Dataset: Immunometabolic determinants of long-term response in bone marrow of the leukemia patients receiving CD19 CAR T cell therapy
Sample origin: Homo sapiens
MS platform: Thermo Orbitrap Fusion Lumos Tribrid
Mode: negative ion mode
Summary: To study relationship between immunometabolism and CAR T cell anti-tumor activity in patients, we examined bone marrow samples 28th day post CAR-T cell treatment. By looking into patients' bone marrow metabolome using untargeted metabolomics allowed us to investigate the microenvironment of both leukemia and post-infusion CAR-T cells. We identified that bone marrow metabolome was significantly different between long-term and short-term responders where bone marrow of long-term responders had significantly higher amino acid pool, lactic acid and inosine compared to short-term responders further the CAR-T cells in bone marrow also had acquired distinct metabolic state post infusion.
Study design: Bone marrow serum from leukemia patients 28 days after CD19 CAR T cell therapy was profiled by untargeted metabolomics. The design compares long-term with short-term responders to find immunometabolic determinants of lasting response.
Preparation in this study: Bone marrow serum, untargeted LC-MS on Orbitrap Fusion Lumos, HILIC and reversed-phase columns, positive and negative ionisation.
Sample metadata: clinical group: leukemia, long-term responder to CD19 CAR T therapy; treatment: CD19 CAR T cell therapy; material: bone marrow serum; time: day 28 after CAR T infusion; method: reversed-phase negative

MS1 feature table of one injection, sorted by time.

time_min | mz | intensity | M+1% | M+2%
14.07 | 180.9735 | 1.4e6 | - | -
14.07 | 239.9031 | 1.3e6 | - | -
14.07 | 206.9727 | 1.2e6 | - | -
14.07 | 178.9779 | 7.3e5 | - | -
14.07 | 227.8945 | 5.5e5 | - | -
14.07 | 285.9086 | 4.5e5 | - | -
14.10 | 215.8685 | 1.1e6 | - | -
14.10 | 127.8703 | 2.7e5 | - | -
14.11 | 315.8641 | 9.0e5 | - | -
14.11 | 125.8732 | 4.7e5 | - | -
14.11 | 414.0858 | 3.6e5 | 18 | 64
14.11 | 424.1146 | 2.2e5 | - | -
14.11 | 163.9415 | 2.2e5 | - | -
14.20 | 229.8743 | 3.5e5 | - | -
14.20 | 344.8668 | 3.1e5 | - | -
14.25 | 383.8515 | 3.0e5 | - | -
14.52 | 121.0444 | 2.7e5 | - | -
14.59 | 197.9403 | 9.2e5 | - | -
14.59 | 200.9332 | 7.0e5 | - | -
14.59 | 248.9189 | 6.8e5 | - | -
14.59 | 202.9133 | 4.5e5 | - | -
14.59 | 188.9077 | 4.3e5 | - | -
14.59 | 197.8082 | 4.1e5 | - | -
14.59 | 144.9425 | 3.6e5 | - | -
14.59 | 115.9207 | 3.5e5 | 9 | -
14.59 | 195.8111 | 3.3e5 | - | -
14.59 | 199.8050 | 2.2e5 | - | -
14.60 | 219.8455 | 3.0e5 | - | -
14.60 | 255.8223 | 2.1e5 | - | -
14.71 | 328.8946 | 2.4e5 | - | -
14.71 | 256.9552 | 3.1e5 | - | -
14.75 | 114.9517 | 8.7e5 | - | -
14.75 | 142.9466 | 5.0e5 | - | -
14.75 | 116.9472 | 2.7e5 | - | -
14.87 | 160.8422 | 2.7e5 | - | -
14.88 | 162.8392 | 2.6e5 | - | -
14.88 | 334.9115 | 2.3e5 | - | -
14.88 | 196.9412 | 1.0e6 | - | -
14.88 | 199.9363 | 5.8e5 | - | -
14.88 | 278.8741 | 3.7e5 | - | -
14.88 | 154.9466 | 3.6e5 | - | -
14.88 | 171.9412 | 2.7e5 | - | -
14.89 | 129.0557 | 2.5e5 | - | -
14.90 | 151.0708 | 5.7e5 | - | -
14.90 | 152.1169 | 2.6e5 | - | -
